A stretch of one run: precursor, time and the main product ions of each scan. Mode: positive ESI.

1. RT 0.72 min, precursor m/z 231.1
**20-100%** 70.0 86.0 132.9 150.9
**5-20%** 72.0 72.9 90.9 98.9 116.9 142.9 148.9 149.9 177.9 229.1

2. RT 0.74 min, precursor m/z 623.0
**20-100%** 478.0 540.0 558.0 623.0
**5-20%** 331.9 351.9 394.0 414.0 416.0 456.0 476.0 541.0
**0-5%** 289.9 329.9

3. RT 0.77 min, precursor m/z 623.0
**20-100%** 478.0 540.0 558.0 623.0
**5-20%** 331.9 351.9 394.0 414.0 416.0 456.0 476.0 541.0
**0-5%** 353.9 458.0

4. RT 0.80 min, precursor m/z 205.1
**20-100%** 115.0 118.0 132.0 142.0 143.0 144.0 146.0
**5-20%** 91.0 117.0 119.0 130.0 159.1 170.0 188.0

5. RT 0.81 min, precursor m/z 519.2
**20-100%** 102.0 188.0 197.1 215.1 241.1 259.1
**5-20%** 84.0 130.0 146.0 205.1 216.1 225.1 243.1 277.1

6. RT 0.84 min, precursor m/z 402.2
**20-100%** 70.0 84.0 102.0 129.1 130.0 148.0 185.1 217.1 235.1 240.1 245.1 258.1 355.1 373.2

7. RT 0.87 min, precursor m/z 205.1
**20-100%** 115.0 118.0 132.0 143.0 144.0 146.0 188.0
**5-20%** 117.0 130.0 142.0 147.0 159.1 163.0 170.0

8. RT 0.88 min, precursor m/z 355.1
**20-100%** 163.0
**5-20%** 135.0 145.0
**0-5%** 117.0 164.0

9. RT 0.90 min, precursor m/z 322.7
**20-100%** 86.0 86.0 143.0 143.1 171.0 175.1 237.6 304.1
**5-20%** 116.0 158.1 159.0 187.0 238.1 300.1

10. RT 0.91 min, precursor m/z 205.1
**20-100%** 118.0 132.0 143.0 144.0 146.0 163.0 188.0
**5-20%** 91.0 115.0 130.0 141.0 142.0 159.1 161.0

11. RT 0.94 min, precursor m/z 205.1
**20-100%** 118.0 130.0 132.0 142.0 143.0 144.0 146.0 170.0
**5-20%** 91.0 115.0 117.0 159.1 161.0 188.0

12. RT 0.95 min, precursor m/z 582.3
**20-100%** 129.1 215.1 582.3
**5-20%** 129.0 216.1 240.1 343.2 351.2 368.2 465.2
**0-5%** 70.0 84.0 240.1

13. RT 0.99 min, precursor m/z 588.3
**20-100%** 187.1 202.1 285.1 303.1 384.2
**5-20%** 188.1 198.1 257.1 259.1 268.1 275.1 286.1 304.1 374.2

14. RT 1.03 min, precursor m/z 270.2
**20-100%** 98.0 183.1 211.1
**5-20%** 98.9 113.1 138.1 141.1 148.9 150.9 166.1 168.9 184.1 210.9 270.2

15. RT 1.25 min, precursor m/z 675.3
**20-100%** 235.1 332.1
**5-20%** 70.0 185.1 217.1 227.0 236.1 245.1 314.1 333.1 344.1 365.1
**0-5%** 157.1 316.1

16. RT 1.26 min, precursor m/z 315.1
**20-100%** 98.9 105.0 149.0
**5-20%** 116.9 135.0 150.0 177.0 195.0 213.0 293.0

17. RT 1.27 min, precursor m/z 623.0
**20-100%** 478.0 540.0 558.0 623.0
**5-20%** 331.9 351.9 394.0 414.0 416.0 456.0 476.0 541.0
**0-5%** 374.0 559.0

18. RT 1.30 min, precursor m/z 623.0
**20-100%** 478.0 540.0 558.0 623.0
**5-20%** 331.9 351.9 394.0 414.0 416.0 456.0 476.0 541.0
**0-5%** 289.9 353.9

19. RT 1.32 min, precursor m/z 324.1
**20-100%** 200.1 272.1
**5-20%** 98.9 112.0 113.5 155.1 164.1 183.1 183.1 186.9 212.6 213.1 273.1 292.2

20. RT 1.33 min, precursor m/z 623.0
**20-100%** 478.0 540.0 558.0 623.0
**5-20%** 331.9 351.9 394.0 414.0 416.0 456.0 476.0 541.0
**0-5%** 289.9 458.0

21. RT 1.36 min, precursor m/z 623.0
**20-100%** 478.0 540.0 558.0 623.0
**5-20%** 289.9 331.9 351.9 394.0 414.0 416.0 456.0 458.0 476.0 541.0

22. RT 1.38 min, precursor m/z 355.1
**20-100%** 163.0
**5-20%** 117.0 135.0 145.0 164.0
**0-5%** 105.0 293.0

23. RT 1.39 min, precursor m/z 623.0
**20-100%** 478.0 540.0 558.0 623.0
**5-20%** 331.9 351.9 394.0 414.0 416.0 456.0 476.0 541.0
**0-5%** 289.9 458.0

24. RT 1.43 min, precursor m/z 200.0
**20-100%** 98.9 116.9 135.0
**5-20%** 71.9 153.0

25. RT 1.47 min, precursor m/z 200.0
**20-100%** 98.9 116.9 135.0
**5-20%** 153.0

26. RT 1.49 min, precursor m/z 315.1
**20-100%** 98.9 105.0 149.0
**5-20%** 116.9 135.0 150.0 177.0 195.0
**0-5%** 213.0 256.9 293.0

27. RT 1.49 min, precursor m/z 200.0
**20-100%** 98.9 116.9 135.0
**5-20%** 153.0
**0-5%** 71.9

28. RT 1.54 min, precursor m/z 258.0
**20-100%** 98.9 116.9 132.9 135.0 150.9
**5-20%** 130.0 142.9 153.0 155.9 159.0 168.9 174.0 177.0 201.0

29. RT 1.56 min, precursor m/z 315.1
**20-100%** 105.0 149.0
**5-20%** 98.9 116.9 150.0 177.0 195.0 213.0 275.0 293.0

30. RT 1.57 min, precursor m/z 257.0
**20-100%** 98.9 116.9 132.9 135.0 150.9 155.9 174.0
**5-20%** 90.9 111.9 142.9 153.0 159.0 191.9 195.0

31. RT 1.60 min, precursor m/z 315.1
**20-100%** 105.0 149.0
**5-20%** 98.9 106.0 116.9 135.0 150.0 177.0 195.0 213.0 275.0 293.0
**0-5%** 153.0

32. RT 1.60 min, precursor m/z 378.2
**20-100%** 136.0 293.0
**5-20%** 72.0 116.0 122.0 137.0 150.0 156.0 235.1 256.9 275.0 279.1 294.0
**0-5%** 215.0

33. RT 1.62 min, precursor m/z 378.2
**20-100%** 116.0 136.0 235.1 293.0
**5-20%** 84.0 98.9 120.0 137.0 149.0 169.1 256.9 275.0 279.1 295.9

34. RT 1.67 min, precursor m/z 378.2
**20-100%** 116.0 136.0 293.0
**5-20%** 70.0 72.0 116.9 137.0 149.0 149.0 235.1 256.9 275.0
**0-5%** 105.0 234.9

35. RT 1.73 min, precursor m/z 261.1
**20-100%** 98.9 116.9 135.0
**5-20%** 98.0 107.0 136.0 153.0 154.0 155.0 177.0 201.0
**0-5%** 70.0 159.0 195.0

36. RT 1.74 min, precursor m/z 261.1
**20-100%** 98.9 116.9 135.0
**5-20%** 107.0 136.0 153.0 154.0 155.0
**0-5%** 177.0 195.0

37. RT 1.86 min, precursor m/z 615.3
**20-100%** 247.1 615.3
**5-20%** 70.0 84.0 129.1 150.0 181.1 209.1 222.1 240.1 248.1 249.1 351.2 369.2

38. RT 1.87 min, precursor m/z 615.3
**20-100%** 247.1 615.3
**5-20%** 129.1 150.0 181.1 209.1 222.1 240.1 248.1 249.1 351.2 369.2
**0-5%** 70.0 466.2

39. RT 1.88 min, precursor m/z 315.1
**20-100%** 105.0 149.0
**5-20%** 98.9 106.0 116.9 150.0 177.0 195.0
**0-5%** 293.0

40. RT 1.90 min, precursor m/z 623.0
**20-100%** 478.0 540.0 558.0 623.0
**5-20%** 289.9 331.9 351.9 394.0 414.0 416.0 456.0 476.0 541.0
**0-5%** 458.0

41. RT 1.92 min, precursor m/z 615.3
**20-100%** 247.1 369.2 615.3
**5-20%** 129.1 150.0 222.1 240.1 248.1 286.1 351.2 370.2
**0-5%** 209.1 466.2

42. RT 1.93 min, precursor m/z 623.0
**20-100%** 476.0 478.0 540.0 558.0 623.0
**5-20%** 331.9 351.9 394.0 414.0 416.0 456.0 541.0
**0-5%** 289.9 458.0

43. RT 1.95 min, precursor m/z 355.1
**20-100%** 163.0
**5-20%** 117.0 135.0 145.0 164.0

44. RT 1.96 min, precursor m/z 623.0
**20-100%** 478.0 540.0 558.0 623.0
**5-20%** 289.9 331.9 351.9 394.0 414.0 416.0 456.0 476.0 541.0
**0-5%** 353.9

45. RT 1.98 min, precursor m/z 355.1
**20-100%** 163.0
**5-20%** 135.0 145.0 164.0

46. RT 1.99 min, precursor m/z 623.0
**20-100%** 476.0 478.0 540.0 558.0 623.0
**5-20%** 289.9 331.9 351.9 394.0 414.0 416.0 456.0 541.0
**0-5%** 458.0

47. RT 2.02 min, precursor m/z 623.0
**20-100%** 478.0 540.0 558.0 623.0
**5-20%** 331.9 394.0 414.0 416.0 456.0 476.0 541.0
**0-5%** 289.9 351.9 458.0

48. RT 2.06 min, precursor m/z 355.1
**20-100%** 163.0
**5-20%** 135.0 145.0 164.0
**0-5%** 117.0

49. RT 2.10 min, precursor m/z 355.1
**20-100%** 163.0
**5-20%** 135.0 145.0 164.0
**0-5%** 98.9

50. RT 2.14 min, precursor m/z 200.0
**20-100%** 98.9 116.9 135.0
**5-20%** 153.0 176.9
**0-5%** 158.9

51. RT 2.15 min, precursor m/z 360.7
**20-100%** 84.0 110.0 116.0 129.1 176.1
**5-20%** 88.0 105.0 130.1 156.0 226.1 235.1 251.1 289.1 337.1

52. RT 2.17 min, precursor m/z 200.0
**20-100%** 98.9 116.9 135.0
**5-20%** 153.0
**0-5%** 150.9

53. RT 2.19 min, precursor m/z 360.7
**20-100%** 84.0 110.0 116.0 129.1 176.1 226.1
**5-20%** 70.0 84.0 156.0 181.0 235.1 289.1 293.0 355.1

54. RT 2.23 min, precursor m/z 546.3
**20-100%** 187.0 195.1 300.1
**5-20%** 86.0 116.9 159.0 163.0 213.1 226.1 247.1 311.0 329.1 337.1 373.2

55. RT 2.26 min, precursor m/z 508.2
**20-100%** 110.0 195.1 227.1 391.2 508.3
**5-20%** 86.0 111.0 138.0 181.1 196.1 209.1 228.1 241.0 419.2

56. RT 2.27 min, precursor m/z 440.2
**20-100%** 127.0 143.0 155.0 171.0 183.1 416.2
**5-20%** 70.0 86.0 110.0 156.0 208.6 212.1 425.2 437.1

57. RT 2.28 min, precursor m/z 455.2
**20-100%** 215.1
**5-20%** 70.0 84.0 167.0 169.1 195.0 216.1
**0-5%** 86.0 241.1

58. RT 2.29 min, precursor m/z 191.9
**20-100%** 110.0 138.0
**5-20%** 123.0 150.9
**0-5%** 83.0 132.9

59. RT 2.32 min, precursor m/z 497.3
**20-100%** 127.0 155.0 230.1
**5-20%** 70.0 133.0 171.0 213.1 231.1 416.2
**0-5%** 127.0

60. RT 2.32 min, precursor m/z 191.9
**20-100%** 110.0 138.0
**5-20%** 83.0 109.0 123.0 132.9 150.9

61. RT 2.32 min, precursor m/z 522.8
**20-100%** 70.0 86.0 131.1 148.0 185.1 235.1 240.1 242.1 332.1 333.1 373.2 472.2
**5-20%** 157.1 444.2

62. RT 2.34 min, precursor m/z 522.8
**20-100%** 86.0 129.1 131.1 185.1 235.1 240.1 242.1 314.1 332.1 373.2 444.2 472.2
**5-20%** 70.0 157.1

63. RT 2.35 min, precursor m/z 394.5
**20-100%** 70.0 84.0 84.0 86.0 110.0 120.0 129.1 130.0 148.0 178.1 223.1 245.1 293.0 376.2

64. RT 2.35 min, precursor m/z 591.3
**20-100%** 70.0 110.0 223.1 235.1 251.1 332.1 333.1 424.7 591.3
**5-20%** 157.1 185.1 376.2 379.2 411.7

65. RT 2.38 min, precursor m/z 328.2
**20-100%** 72.0 86.0 116.0 149.0 185.1
**5-20%** 70.0 84.0 86.0 105.0 186.1 192.9 213.1 229.1 252.0

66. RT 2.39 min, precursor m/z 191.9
**20-100%** 110.0 138.0
**5-20%** 83.0 123.0 132.9
**0-5%** 109.0 148.9 150.9

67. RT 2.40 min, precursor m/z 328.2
**20-100%** 70.0 72.0 86.0 116.0 185.1
**5-20%** 84.0 87.0 110.0 120.0 149.0 183.1 192.9 210.9 229.1

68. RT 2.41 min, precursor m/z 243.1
**20-100%** 84.0 98.9 116.9 135.0
**5-20%** 86.0 110.0 132.1 153.0 157.0 168.0 183.0 186.0 197.1 201.0

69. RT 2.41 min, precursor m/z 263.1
**20-100%** 116.0 120.0
**5-20%** 70.0 98.9 103.0 116.9 121.0
**0-5%** 201.0

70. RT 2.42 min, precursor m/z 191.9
**20-100%** 110.0 138.0
**5-20%** 72.9 90.9 93.0 123.0 132.9 142.9 148.9 150.9 165.0

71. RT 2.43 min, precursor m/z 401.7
**20-100%** 70.0 129.1 136.0 147.0 181.1 227.1 233.1 244.1 299.2
**5-20%** 84.0 130.0 261.1 281.2 396.3

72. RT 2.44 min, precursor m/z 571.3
**20-100%** 215.1 230.1 243.1
**5-20%** 70.0 133.0 197.1 213.1 216.1 231.1 329.2

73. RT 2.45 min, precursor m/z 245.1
**20-100%** 130.0 157.1 167.0 168.0 170.1 171.1 172.1 182.1
**5-20%** 132.0 143.0 144.0 173.1 183.0 228.1

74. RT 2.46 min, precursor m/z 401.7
**20-100%** 70.0 84.0 129.1 130.0 136.0 147.0 181.1 227.1 233.1 244.1 261.1 281.2 299.2
**5-20%** 183.1

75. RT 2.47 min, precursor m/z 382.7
**20-100%** 70.0 129.1 147.1 167.0 178.0 195.0 196.0 217.1 226.1 244.1
**5-20%** 84.0 120.0 130.0 245.1

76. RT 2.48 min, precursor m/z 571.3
**20-100%** 215.1 230.1 243.1
**5-20%** 70.0 116.0 155.0 171.0 197.1 213.1 216.1 231.1 329.2 417.2 571.2

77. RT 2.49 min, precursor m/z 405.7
**20-100%** 136.0 244.1
**5-20%** 70.0 120.0 129.1 130.0 143.1 147.0 147.0 171.0 227.1 239.1 240.1 245.1

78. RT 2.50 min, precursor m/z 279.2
**20-100%** 84.0 98.9 116.0 116.9 129.1
**5-20%** 70.0 84.0 86.0 135.0 159.0 177.0 195.0 230.1 256.1

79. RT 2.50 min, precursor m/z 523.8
**20-100%** 217.1
**5-20%** 70.0 86.0 110.0 129.1 133.0 213.1 218.1 227.1 244.1 337.1 359.1 424.7 487.2

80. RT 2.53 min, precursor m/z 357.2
**20-100%** 84.0 86.0 115.0 129.1 130.0 148.0 198.1 226.1
**5-20%** 70.0 181.1 197.1 228.1 294.2 339.2

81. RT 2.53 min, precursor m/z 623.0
**20-100%** 478.0 540.0 558.0 623.0
**5-20%** 331.9 351.9 394.0 414.0 416.0 456.0 476.0 541.0
**0-5%** 289.9

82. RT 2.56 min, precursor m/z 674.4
**20-100%** 244.1
**5-20%** 147.0 233.1 245.1 261.1 268.1 504.2 505.2
**0-5%** 407.2

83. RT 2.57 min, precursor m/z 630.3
**20-100%** 244.1 630.3
**5-20%** 129.1 147.0 240.1 245.1 369.2 387.2 391.2
**0-5%** 227.1

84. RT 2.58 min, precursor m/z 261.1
**20-100%** 98.9 116.9 120.0 135.0
**5-20%** 86.0 153.0 159.0 170.0 195.0
**0-5%** 99.9 114.0 177.0 201.0 261.1

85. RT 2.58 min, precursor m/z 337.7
**20-100%** 70.0 72.0 84.0 116.0 129.1 130.0 136.0 143.1 147.0 147.0 227.1 233.1 244.1 261.1

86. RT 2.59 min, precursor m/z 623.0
**20-100%** 478.0 540.0 558.0 623.0
**5-20%** 289.9 331.9 351.9 394.0 414.0 416.0 456.0 476.0 541.0
**0-5%** 458.0

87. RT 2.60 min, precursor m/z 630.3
**20-100%** 244.1
**5-20%** 129.1 147.0 155.0 229.1 240.1 245.1 325.1 369.2 387.2 391.2 422.2 592.3 630.3

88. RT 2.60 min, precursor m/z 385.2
**20-100%** 127.0 155.0 215.1 272.1
**5-20%** 70.0 86.0 110.0 169.1 216.1 226.1 255.1 266.1
**0-5%** 237.1 314.6

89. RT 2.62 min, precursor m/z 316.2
**20-100%** 149.0 272.1
**5-20%** 70.0 104.0 105.0 112.0 183.1 200.1 213.1 227.1 229.1 255.1 273.1 316.2

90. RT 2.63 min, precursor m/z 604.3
**20-100%** 136.0 169.1 197.1 227.1 233.1 261.1 326.2 360.2 441.2 489.2 604.3
**5-20%** 327.2 461.2 490.2

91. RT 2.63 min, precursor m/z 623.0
**20-100%** 478.0 540.0 558.0 623.0
**5-20%** 289.9 331.9 351.9 394.0 414.0 416.0 456.0 476.0 541.0
**0-5%** 458.0

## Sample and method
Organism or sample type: Bacteroides vulgatus
Acquired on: impact HD
Treatment: coffee extract
Extract: 50% methanol-water
Strain: ATCC 8482
Medium: diluted BHI
Time: 48 h
Setting: anaerobic
Data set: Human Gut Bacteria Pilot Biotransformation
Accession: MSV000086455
